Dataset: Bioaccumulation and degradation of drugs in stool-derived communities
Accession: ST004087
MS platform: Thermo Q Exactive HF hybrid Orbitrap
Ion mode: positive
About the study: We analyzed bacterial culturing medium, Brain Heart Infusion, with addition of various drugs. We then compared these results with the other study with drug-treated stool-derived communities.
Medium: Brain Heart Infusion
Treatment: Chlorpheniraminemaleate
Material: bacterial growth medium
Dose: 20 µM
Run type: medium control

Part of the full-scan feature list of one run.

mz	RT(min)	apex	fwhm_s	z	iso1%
112.0759	0.80	3.6e5	6	-	-
439.9835	0.80	3.5e5	2	-	-
155.0564	0.80	3.4e5	1	-	-
344.2181	0.81	2.4e6	8	1	22
159.9692	0.81	2.2e6	15	-	-
113.9639	0.81	2.0e6	22	-	-
180.9898	0.81	2.0e6	15	-	-
168.1132	0.81	1.8e6	2	-	-
118.0653	0.81	1.7e6	44	-	-
97.9691	0.81	1.6e6	11	-	-
245.1495	0.81	1.5e6	4	-	-
423.1031	0.81	1.2e6	3	-	-
211.1264	0.81	1.2e6	6	-	-
255.1340	0.81	9.8e5	7	-	-
287.8888	0.81	9.5e5	12	-	-
327.1547	0.81	6.2e5	5	-	-
143.9592	0.81	5.6e5	5	-	-
241.1180	0.81	5.0e5	3	-	-
237.1345	0.81	3.8e5	2	-	-
455.2864	0.81	3.8e5	4	-	-
178.0862	0.81	3.7e5	4	-	-
128.1071	0.81	3.4e5	7	-	-
98.5123	0.81	3.8e6	17	-	-
437.1165	0.81	1.4e6	4	-	-
194.1036	0.81	6.2e5	4	-	-
110.5220	0.81	5.9e5	6	-	-
175.1190	0.81	3.6e5	5	-	-
113.0348	0.82	1.1e6	3	-	-
129.0659	0.82	8.0e5	5	-	-
143.0815	0.82	7.4e5	6	-	-
254.1497	0.82	6.0e5	8	-	-
166.1420	0.83	2.4e6	6	-	-
277.2093	0.83	1.4e6	8	-	-
294.0533	0.83	7.7e5	4	-	-
277.0996	0.83	7.0e5	5	-	-
249.0057	0.83	4.8e5	2	-	-
277.1100	0.83	2.8e6	8	-	-
69.0327	0.83	2.7e6	4	-	-
266.1654	0.83	1.5e6	4	-	-
277.0466	0.83	1.4e6	8	-	-
192.0689	0.83	1.3e6	5	-	-
139.0724	0.83	6.7e5	7	-	-
187.1077	0.83	5.7e5	5	-	-
138.5707	0.84	4.6e6	5	-	-
233.0735	0.84	4.0e6	8	-	-
69.2824	0.84	3.4e6	8	-	-
299.0323	0.84	2.1e6	5	-	-
69.0338	0.84	1.9e6	4	-	-
480.1540	0.84	1.4e6	3	-	-
340.0592	0.84	1.2e6	5	-	-
69.5320	0.84	9.0e5	8	-	-
205.0472	0.84	8.5e5	2	-	-
276.2208	0.84	7.7e5	8	-	-
69.5332	0.84	6.9e5	8	-	-
301.0955	0.84	5.7e5	4	-	-
226.0121	0.84	5.5e5	9	-	-
305.1130	0.84	5.0e5	6	-	-
326.0436	0.85	1.5e6	4	-	-
277.1047	0.85	9.0e5	4	-	-
130.1591	0.85	8.4e5	10	-	-
140.9957	0.85	6.9e5	11	-	-
255.1699	0.85	6.4e5	6	-	-
192.0768	0.85	5.1e5	5	-	-
240.1626	0.85	4.6e5	4	-	-
197.1108	0.85	2.2e6	6	-	-
398.0214	0.85	1.7e6	4	-	-
109.0762	0.85	7.1e5	2	-	-
115.0868	0.86	1.5e6	6	-	-
285.0162	0.86	1.5e6	5	-	-
466.1391	0.86	1.2e6	5	-	-
89.5072	0.86	6.9e5	11	-	-
113.1075	0.86	5.8e5	5	-	-
144.1019	0.86	5.1e5	10	-	-
369.0850	0.86	5.0e5	4	-	-
99.0556	0.87	2.6e6	5	-	-
323.0801	0.87	2.2e6	6	-	-
116.1436	0.87	1.7e6	14	-	-
200.1263	0.87	1.5e6	5	-	-
271.1802	0.87	1.2e6	2	-	-
74.5233	0.87	9.6e5	6	-	-
280.0377	0.87	9.5e5	3	-	-
144.0809	0.87	4.4e5	7	-	-
136.0618	0.87	4.3e6	6	-	-
477.2434	0.87	1.5e6	4	-	-
252.1495	0.87	1.4e6	7	-	-
328.0588	0.87	1.3e6	7	-	-
245.0951	0.87	1.3e6	2	-	-
509.1803	0.87	1.1e6	5	-	-
152.0706	0.87	1.1e6	11	-	-
266.0901	0.87	1.0e6	4	-	-
105.0702	0.87	9.2e5	8	-	-
141.1023	0.87	8.0e5	5	-	-
209.1285	0.87	7.1e5	4	-	-
455.2611	0.87	6.8e5	4	-	-
74.5245	0.87	6.8e5	6	-	-
139.9633	0.87	6.1e5	12	-	-
239.1030	0.87	4.0e5	2	-	-
275.1028	0.88	2.5e6	8	-	-
131.0816	0.88	1.9e6	5	-	-
257.1643	0.88	1.5e6	5	-	-
172.0968	0.88	1.5e6	8	-	-
268.1652	0.88	1.3e6	7	-	-
177.1386	0.88	9.7e5	9	-	-
481.1378	0.88	9.2e5	2	-	-
139.0866	0.88	4.2e5	2	-	-
275.1634	0.89	1.6e6	8	-	-
470.2606	0.89	1.2e6	4	-	-
524.1799	0.89	1.1e6	4	-	-
539.2393	0.89	5.3e5	2	-	-
233.1034	0.89	8.9e5	4	-	-
228.1399	0.89	7.1e5	3	-	-
277.1140	0.90	3.6e6	3	-	-
275.2190	0.90	3.1e6	4	-	-
114.0551	0.90	3.1e6	6	-	-
275.0980	0.90	2.0e6	2	-	-
170.0812	0.90	1.7e6	6	-	-
284.1011	0.90	5.5e5	6	-	-
143.9592	0.90	4.2e5	3	-	-
230.0088	0.90	4.1e5	4	-	-
275.2101	0.91	4.1e6	8	1	16
183.0950	0.91	2.8e6	5	-	-
139.5693	0.91	2.0e6	4	-	-
249.1345	0.91	1.1e6	7	-	-
275.1536	0.91	3.7e6	8	-	-
61.0401	0.91	3.6e6	2	-	-
275.0425	0.91	3.0e6	4	-	-
338.0797	0.91	2.8e6	5	-	-
277.1461	0.91	2.6e6	6	-	-
276.4136	0.91	2.4e6	3	-	-
273.8570	0.91	2.2e6	2	-	-
379.1064	0.91	1.1e6	5	-	-
538.1959	0.91	7.0e5	4	-	-
128.0708	0.91	6.9e5	22	-	-
275.8392	0.91	6.2e5	7	-	-
69.0312	0.91	5.4e5	9	-	-
167.0739	0.92	2.5e6	8	-	-
203.0496	0.92	2.3e6	8	-	-
69.0340	0.92	1.8e6	2	-	-
278.4251	0.92	8.9e5	8	-	-
283.1084	0.92	6.8e5	11	-	-
68.5350	0.92	4.2e5	7	-	-
539.1790	0.92	4.0e5	4	-	-
275.1589	0.93	3.3e6	3	-	-
277.2155	0.93	1.5e6	8	-	-
275.1685	0.93	1.3e6	4	-	-
342.0750	0.93	7.5e5	6	-	-
223.1806	0.93	5.9e5	8	-	-
140.9958	0.93	4.5e5	7	-	-
175.1230	0.93	4.4e5	5	-	-
282.1192	0.93	2.2e6	5	-	-
238.1338	0.93	1.5e6	7	-	-
201.9911	0.93	1.2e6	4	-	-
238.1185	0.93	9.0e5	6	-	-
216.0768	0.93	5.7e5	2	-	-
249.1448	0.93	5.2e5	5	-	-
210.1143	0.94	1.1e6	5	-	-
245.0919	0.94	7.4e5	4	-	-
299.0323	0.94	5.1e5	2	-	-
205.0969	0.94	3.8e5	2	-	-
261.1270	0.95	3.5e6	10	-	-
516.1639	0.95	4.7e5	2	-	-
204.0867	0.95	4.0e6	6	-	-
200.0918	0.95	1.2e6	8	-	-
215.0698	0.95	1.0e6	4	-	-
202.1075	0.95	7.9e5	4	-	-
258.0740	0.95	7.2e5	4	-	-
192.0878	0.95	6.8e5	5	-	-
144.0656	0.95	6.7e5	9	-	-
162.0761	0.95	4.4e5	4	-	-
193.0879	0.95	4.0e5	3	-	-
294.1183	0.96	2.8e6	6	1	15
315.0637	0.96	1.3e6	4	-	-
285.0168	0.96	4.8e5	7	-	-
493.1478	0.96	4.7e5	3	-	-
89.5072	0.96	4.6e5	11	-	-
144.0809	0.96	4.4e5	6	-	-
110.5220	0.96	3.7e5	12	-	-
141.9834	0.96	3.4e5	26	-	-
204.1231	0.97	3.7e6	5	1	11
116.0708	0.97	3.1e6	8	1	7
182.0812	0.97	2.8e6	6	1	10
226.0686	0.97	2.2e6	5	1	14
515.1802	0.97	7.8e5	4	1	30
249.1236	0.97	7.7e5	8	-	-
223.1440	0.97	6.5e5	5	-	-
265.1176	0.97	5.5e5	6	-	-
200.1394	0.97	5.2e5	7	-	-
274.0122	0.97	5.0e5	4	-	-
218.1540	0.97	3.9e5	48	-	-
392.0639	0.97	3.5e5	2	-	-
259.1652	0.97	9.2e5	11	-	-
357.2220	0.97	6.4e5	6	-	-
271.1656	0.97	5.8e5	8	-	-
485.2763	0.97	4.8e5	5	-	-
314.2073	0.97	4.7e5	8	-	-
265.0006	0.98	1.6e6	3	-	-
300.1920	0.98	1.3e6	6	-	-
158.1177	0.98	1.1e6	6	-	-
205.0643	0.98	1.1e6	6	-	-
231.9904	0.98	8.6e5	6	-	-
164.0706	0.98	4.3e5	5	-	-
100.0397	0.98	4.2e5	4	-	-
448.1381	0.98	3.8e5	2	-	-
243.1484	0.99	3.6e6	8	-	-
197.1286	0.99	2.9e6	8	1	12
190.1074	0.99	2.8e6	5	-	-
280.1058	0.99	2.1e6	8	-	-
154.9903	0.99	2.1e6	8	-	-
398.0647	0.99	1.6e6	5	-	-
209.1649	0.99	1.5e6	13	-	-
414.0959	0.99	1.2e6	4	1	27
505.2747	0.99	1.2e6	6	1	27
151.0424	0.99	8.6e5	3	-	-
129.0659	0.99	8.2e5	6	-	-
144.1019	0.99	7.8e5	8	-	-
289.1758	0.99	7.0e5	9	-	-
133.0319	0.99	6.8e5	4	-	-
455.1227	0.99	6.4e5	5	-	-
228.1236	0.99	6.1e5	11	-	-
373.2449	0.99	6.1e5	6	-	-
306.0269	0.99	5.6e5	3	-	-
60.5378	0.99	5.5e5	9	-	-
483.2427	0.99	5.1e5	4	-	-
378.2010	0.99	5.0e5	8	-	-
223.1078	0.99	5.0e5	8	-	-
470.1701	0.99	4.8e5	4	-	-
146.0813	0.99	4.4e5	7	-	-
254.1501	0.99	3.9e5	6	-	-
156.1748	0.99	3.3e5	3	-	-
213.9797	0.99	3.8e6	6	1	7
356.2181	0.99	3.8e6	6	-	-
140.0707	0.99	2.2e6	15	-	-
433.2422	0.99	2.1e6	11	1	28
72.0813	0.99	2.1e6	24	-	-
257.1497	0.99	2.1e6	10	-	-
157.0972	0.99	1.0e6	6	-	-
291.9936	0.99	9.0e5	6	-	-
269.1495	0.99	7.9e5	10	-	-
163.0866	0.99	7.7e5	9	-	-
60.5369	0.99	7.5e5	9	-	-
483.2930	0.99	5.3e5	5	-	-
233.0591	0.99	4.9e5	5	-	-
154.1591	0.99	4.6e5	7	-	-
253.0112	0.99	4.2e5	5	-	-
267.1338	0.99	3.4e5	7	-	-
287.2079	1.00	1.8e6	6	-	-
85.0401	1.00	1.1e6	6	-	-
371.0538	1.00	7.1e5	4	-	-
174.0762	1.00	6.1e5	8	-	-
449.2165	1.00	4.8e5	7	-	-
250.9673	1.00	4.7e5	4	-	-
164.0741	1.00	4.2e5	4	-	-
401.2760	1.00	3.4e5	3	-	-
211.9845	1.00	3.3e5	6	-	-
129.1024	1.01	2.0e6	6	-	-
386.0648	1.01	8.1e5	4	-	-
413.1120	1.01	5.4e5	4	-	-
173.0922	1.01	5.3e5	6	-	-
268.1181	1.01	4.8e5	6	-	-
357.0381	1.02	2.0e6	5	-	-
224.1184	1.02	9.3e5	6	-	-
265.1911	1.02	8.6e5	6	-	-
456.3184	1.02	8.2e5	12	1	32
345.0382	1.02	5.1e5	4	-	-
107.0607	1.02	5.0e5	6	-	-
273.0169	1.02	4.6e5	6	-	-
144.1384	1.02	4.0e5	16	-	-
236.1759	1.02	3.3e5	5	-	-
169.0795	1.02	2.3e6	6	-	-
298.1163	1.02	1.4e6	6	1	17
259.1077	1.02	1.1e6	5	1	19
345.1658	1.02	8.0e5	7	-	-
372.0645	1.02	3.8e5	3	-	-
243.1130	1.02	3.7e5	8	-	-
280.0380	1.02	3.7e5	5	-	-
277.1187	1.03	1.6e6	4	-	-
161.0922	1.03	3.4e5	3	-	-
352.1845	1.04	1.7e6	9	-	-
217.1183	1.04	6.6e5	9	-	-
216.1426	1.04	4.6e5	10	-	-
472.3134	1.04	3.5e5	7	-	-
465.2115	1.04	3.4e5	10	-	-
197.0923	1.05	2.8e6	7	1	12
146.1176	1.05	2.0e6	5	-	-
139.0503	1.05	1.4e6	4	-	-
441.2710	1.05	8.5e5	11	-	-
465.1070	1.05	6.4e5	3	-	-
228.0869	1.05	6.0e5	5	-	-
299.1603	1.05	4.7e5	9	-	-
368.1586	1.05	4.2e5	9	-	-
205.0973	1.05	4.2e5	4	-	-
362.1925	1.05	3.4e5	9	-	-
375.2604	1.05	3.4e5	9	-	-
277.0856	1.05	3.3e5	9	-	-
449.2373	1.06	1.7e6	7	1	23
128.1071	1.06	1.1e6	10	-	-
184.0966	1.06	1.0e6	8	-	-
236.1006	1.06	9.8e5	6	-	-
212.1281	1.06	7.3e5	9	-	-
274.1763	1.06	6.2e5	11	-	-
188.0918	1.06	6.1e5	4	-	-
165.1023	1.06	4.9e5	23	-	-
473.2610	1.06	4.5e5	11	-	-
197.0380	1.06	3.9e5	6	-	-
239.1006	1.06	3.7e5	6	-	-
217.1337	1.06	3.6e5	9	-	-
215.1391	1.06	4.5e6	9	-	-
245.1497	1.06	2.2e6	8	1	13
522.1649	1.06	5.3e5	3	-	-
283.1290	1.06	5.2e5	6	-	-
154.0499	1.06	4.8e5	6	-	-
291.1258	1.06	4.6e5	5	-	-
241.1183	1.06	3.9e5	11	-	-
296.1594	1.06	3.3e5	11	-	-
98.5124	1.07	1.9e6	8	-	-
440.2144	1.07	1.2e6	4	1	24
202.1075	1.07	5.9e5	4	-	-
359.0364	1.07	3.3e5	5	-	-
322.0486	1.08	3.8e6	5	1	12
453.1983	1.08	2.9e6	3	1	24
507.1177	1.08	1.5e6	3	1	28
167.0816	1.08	4.5e5	13	-	-
281.0221	1.08	4.3e5	4	-	-
249.0847	1.08	1.1e6	4	-	-
363.0751	1.08	8.9e5	4	-	-
268.0728	1.08	5.3e5	7	-	-
648.3279	1.08	3.6e5	7	-	-
261.0905	1.09	3.0e6	5	1	10
229.1333	1.09	2.9e6	15	1	13
163.1231	1.09	2.8e6	7	1	10
186.1238	1.09	2.1e6	6	1	11
541.1052	1.09	9.1e5	3	1	20
138.0914	1.09	8.4e5	12	-	-
229.0642	1.09	7.3e5	6	-	-
158.1289	1.09	6.1e5	6	-	-
222.0796	1.09	4.7e5	8	-	-
356.0364	1.10	6.6e5	4	-	-
526.1058	1.10	5.4e5	5	1	39
509.1339	1.10	5.2e5	4	-	-
198.1238	1.11	3.4e6	7	1	10
438.1987	1.11	1.6e6	4	1	18
460.1806	1.11	6.9e5	3	-	-
492.1183	1.11	6.4e5	4	1	26
214.1075	1.11	5.5e5	8	-	-
240.1344	1.11	4.6e5	9	-	-
229.1184	1.12	4.5e6	6	1	11
324.0643	1.12	1.3e6	5	-	-
243.1485	1.12	6.1e5	6	-	-
258.1337	1.12	5.9e5	17	-	-
198.0874	1.12	5.1e5	6	-	-
365.0907	1.12	3.5e5	7	-	-
232.0831	1.12	5.7e5	9	-	-
250.0590	1.12	4.7e5	6	-	-
105.0662	1.14	6.8e5	6	-	-
494.1340	1.14	5.7e5	9	-	-
281.1067	1.14	3.6e5	6	-	-
158.0813	1.15	4.4e6	4	1	7
153.0659	1.15	1.8e6	4	1	9
193.0585	1.15	1.3e6	3	-	-
176.0918	1.15	1.1e6	4	-	-
84.0448	1.15	7.6e5	9	-	-
116.1072	1.15	6.7e5	7	-	-
213.1002	1.15	5.8e5	7	-	-
72.0449	1.15	5.1e5	6	-	-
136.0428	1.15	4.9e5	6	-	-
279.0833	1.15	3.9e5	9	-	-
198.0751	1.15	3.6e5	11	-	-
234.0850	1.15	3.9e6	7	1	11
247.1111	1.15	2.7e6	10	1	26
248.1008	1.15	2.4e6	7	-	-
152.0707	1.15	1.4e6	8	-	-
129.0660	1.15	1.1e6	5	-	-
271.1765	1.15	8.3e5	6	-	-
233.1131	1.15	7.6e5	15	-	-
253.1180	1.15	7.5e5	14	-	-
423.1988	1.15	7.4e5	5	-	-
181.0795	1.15	6.9e5	9	-	-
213.0871	1.15	6.8e5	5	-	-
404.1542	1.15	6.2e5	3	-	-
251.1755	1.15	6.0e5	11	-	-
263.1125	1.15	5.4e5	4	-	-
303.1483	1.15	5.1e5	6	-	-
190.0975	1.15	4.7e5	8	-	-
264.0745	1.15	4.6e5	6	-	-
269.0930	1.15	3.8e5	8	-	-
247.1003	1.15	3.6e5	8	-	-
355.1864	1.15	3.5e5	12	-	-
261.1157	1.16	1.2e6	7	-	-
307.0487	1.16	1.1e6	5	-	-
477.1181	1.16	7.5e5	4	1	31
267.0775	1.17	3.8e6	7	-	-
166.0975	1.17	2.8e6	22	1	11
328.9154	1.17	4.6e5	17	-	-
212.1146	1.17	3.6e5	3	-	-
289.1545	1.17	3.4e5	7	-	-
100.0396	1.18	1.4e6	6	-	-
312.0277	1.18	1.2e6	5	-	-
250.1162	1.18	9.9e5	9	-	-
283.0514	1.18	9.9e5	6	-	-
185.1114	1.18	9.4e5	7	1	20
